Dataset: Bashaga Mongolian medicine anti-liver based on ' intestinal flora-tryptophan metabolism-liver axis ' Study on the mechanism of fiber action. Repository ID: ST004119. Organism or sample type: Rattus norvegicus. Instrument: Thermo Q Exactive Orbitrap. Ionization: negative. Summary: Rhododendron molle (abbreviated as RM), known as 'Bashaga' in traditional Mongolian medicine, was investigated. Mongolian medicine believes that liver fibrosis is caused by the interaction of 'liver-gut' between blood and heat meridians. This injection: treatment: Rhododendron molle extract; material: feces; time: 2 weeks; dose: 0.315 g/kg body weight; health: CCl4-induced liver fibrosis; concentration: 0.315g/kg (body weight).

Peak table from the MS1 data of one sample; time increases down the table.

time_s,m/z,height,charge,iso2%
5,174.863,6.3e4,-,-
25,187.850,9.0e4,-,-
25,393.795,6.3e4,-,-
25,257.856,5.9e4,-,-
31,103.919,3.1e5,-,-
38,188.912,5.6e4,-,-
38,116.923,4.5e4,-,-
38,249.906,3.9e4,-,-
40,226.909,8.8e4,-,-
40,136.909,4.1e4,-,-
42,184.881,3.2e4,-,-
46,420.814,5.5e4,-,-
46,197.906,5.1e4,-,-
51,297.827,4.2e4,-,-
55,324.846,1.1e5,-,-
55,200.858,6.8e4,-,-
55,180.918,4.3e4,-,-
57,102.947,1.2e5,-,-
57,182.918,6.2e4,-,-
59,246.895,6.6e4,-,-
62,146.937,5.3e5,1,-
62,307.856,2.4e5,-,-
62,146.922,1.4e5,-,-
62,116.923,4.1e4,-,-
66,134.893,5.6e5,-,-
66,247.899,1.9e5,-,-
68,292.896,2.6e5,-,-
68,231.916,9.8e4,-,-
68,231.909,7.0e4,-,-
68,308.905,6.8e4,-,-
68,247.911,5.0e4,-,-
70,146.960,5.8e5,-,-
70,298.883,5.7e5,1,31
70,304.908,5.3e5,1,32
70,418.891,5.1e5,1,47
70,489.916,4.4e5,-,-
70,293.944,3.9e5,-,-
70,270.943,3.5e5,1,85
70,412.863,2.8e5,-,-
70,344.889,2.8e5,1,-
70,376.910,2.7e5,-,-
70,458.869,2.5e5,1,57
70,420.920,2.3e5,-,-
70,503.867,2.2e5,-,-
70,384.923,2.1e5,-,-
70,216.968,1.9e5,1,-
70,200.952,1.9e5,-,-
70,590.902,1.9e5,-,-
70,413.864,1.8e5,-,-
70,405.863,1.6e5,-,-
70,428.840,1.4e5,-,-
70,200.973,1.3e5,-,-
70,266.925,1.3e5,-,-
70,434.866,1.3e5,-,-
70,422.917,1.1e5,-,-
70,165.939,1.0e5,-,-
70,300.954,1.0e5,-,-
70,292.929,1.0e5,-,-
70,256.964,9.9e4,-,-
70,178.948,5.6e4,-,-
72,532.874,4.5e5,-,-
72,389.886,3.9e5,1,26
72,504.915,3.8e5,-,-
72,164.963,3.7e5,-,-
72,322.916,3.3e5,-,-
72,148.949,3.0e5,-,-
72,316.893,2.6e5,-,-
72,148.968,2.4e5,-,-
72,321.898,2.3e5,-,-
72,184.902,2.3e5,1,11
72,276.914,2.1e5,-,-
72,310.934,1.9e5,-,-
72,234.935,1.9e5,-,-
72,147.973,1.6e5,-,-
72,131.978,1.6e5,-,-
72,314.861,1.4e5,-,-
72,361.891,1.4e5,-,-
72,236.932,1.3e5,-,-
72,150.946,1.3e5,-,-
72,293.904,1.2e5,-,-
72,519.843,1.2e5,-,-
72,505.865,1.1e5,-,-
72,294.893,1.0e5,-,-
72,278.907,1.0e5,-,-
72,251.925,9.5e4,-,-
72,323.898,9.3e4,-,-
72,318.891,9.2e4,-,-
72,197.889,7.7e4,-,-
72,324.914,4.4e4,-,-
74,156.962,4.2e5,-,-
74,470.904,1.4e5,-,-
74,142.982,1.2e5,-,-
74,186.972,8.8e4,-,-
74,294.880,7.6e4,-,-
74,387.872,7.5e4,-,-
74,286.921,7.4e4,-,-
74,303.912,5.6e4,-,-
74,273.911,4.2e4,-,-
76,340.946,4.9e5,-,-
76,173.925,4.3e5,-,-
